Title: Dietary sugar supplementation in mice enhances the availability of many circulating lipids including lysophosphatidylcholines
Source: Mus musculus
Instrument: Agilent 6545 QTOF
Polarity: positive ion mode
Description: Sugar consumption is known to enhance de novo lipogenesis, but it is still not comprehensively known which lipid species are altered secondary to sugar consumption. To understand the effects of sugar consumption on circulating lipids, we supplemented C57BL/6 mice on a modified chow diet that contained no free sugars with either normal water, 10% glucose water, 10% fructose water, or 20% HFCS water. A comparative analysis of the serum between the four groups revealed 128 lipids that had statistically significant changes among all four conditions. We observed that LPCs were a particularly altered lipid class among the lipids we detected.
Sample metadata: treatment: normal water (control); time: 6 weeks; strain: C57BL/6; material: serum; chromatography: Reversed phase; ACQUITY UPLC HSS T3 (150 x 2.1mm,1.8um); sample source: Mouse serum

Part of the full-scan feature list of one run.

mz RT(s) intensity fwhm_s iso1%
725.5 623 1.1e3 7 44
726.0 623 8.0e2 8 -
892.5 624 3.4e2 25 -
616.0 625 3.9e2 12 -
924.8 625 3.0e2 4 -
458.4 625 1.3e3 6 28
704.5 625 7.9e2 7 -
571.9 625 4.2e2 6 -
703.5 627 1.3e3 7 -
704.0 627 1.1e3 7 -
473.4 627 3.6e2 15 -
748.8 628 4.9e2 4 -
257.3 629 3.5e2 4 -
632.8 632 3.3e2 6 -
681.5 632 1.6e3 7 21
760.5 632 4.0e2 28 -
236.9 632 3.0e2 8 -
682.0 633 1.2e3 7 29
682.5 633 6.1e2 9 -
1144.7 634 2.8e2 7 -
505.4 634 3.7e2 6 -
571.9 635 3.3e2 2 -
1012.7 635 2.8e2 9 -
619.6 636 8.2e2 6 43
456.8 636 4.0e2 10 -
592.6 636 3.4e2 6 -
892.5 636 3.8e2 7 -
660.0 637 1.7e3 5 -
748.8 637 4.3e2 8 -
293.3 637 4.1e2 5 -
591.6 637 7.3e2 7 -
332.3 638 5.5e2 6 -
858.7 638 3.7e2 3 -
214.9 639 3.0e2 4 -
473.4 640 3.3e2 9 -
383.4 641 6.8e2 6 -
423.3 641 7.9e2 6 -
638.0 642 1.7e3 8 -
632.8 642 3.3e2 11 -
704.0 643 3.3e2 12 -
412.9 643 4.3e2 3 -
440.4 643 3.2e2 11 -
571.9 644 3.3e2 8 -
638.5 644 7.2e2 8 -
858.7 645 3.5e2 8 -
748.8 645 5.3e2 5 -
748.8 648 6.1e2 2 -
616.0 648 1.6e3 8 -
412.9 649 3.0e2 7 -
748.7 650 5.1e2 7 -
473.4 651 3.4e2 3 -
456.8 653 4.1e2 15 -
1168.9 654 3.7e2 4 -
748.8 654 4.9e2 10 -
632.8 654 2.9e2 4 -
593.9 655 1.6e3 7 -
704.0 655 3.8e2 3 -
725.5 655 3.3e2 15 -
1012.7 655 3.0e2 14 -
704.5 657 4.4e2 10 -
858.7 657 2.9e2 4 -
848.5 657 4.2e2 130 -
412.9 658 3.0e2 4 -
473.4 658 2.9e2 5 -
527.9 658 2.8e2 3 -
571.9 659 1.3e3 8 -
1124.8 659 4.8e2 8 -
298.3 662 1.5e3 7 20
276.3 663 1.7e3 7 26
654.8 663 3.0e2 6 -
792.8 664 6.2e2 22 -
748.8 664 4.2e2 4 -
836.7 665 3.4e2 3 -
358.3 665 3.2e2 4 -
319.3 665 7.7e2 7 -
374.3 666 3.9e2 5 -
748.8 666 5.1e2 3 -
716.4 666 3.7e2 7 -
549.9 667 1.3e3 7 -
1080.8 668 7.1e2 6 50
456.8 668 4.0e2 6 -
703.5 668 4.1e2 6 -
484.4 669 3.7e2 15 -
748.8 670 3.6e2 3 -
892.5 670 3.3e2 9 -
371.1 670 6.8e2 5 -
214.9 670 4.1e2 11 -
655.2 670 3.5e2 4 -
628.2 671 1.7e3 6 59
630.2 671 8.5e2 6 -
716.4 672 3.3e2 6 -
412.9 673 3.0e2 8 -
527.4 673 1.9e3 7 -
1036.8 673 7.9e2 6 66
440.4 673 3.2e2 8 -
527.9 674 1.2e3 7 -
616.0 674 4.5e2 17 -
990.7 674 4.5e2 18 -
528.4 675 6.4e2 18 -
723.6 675 5.9e2 6 -
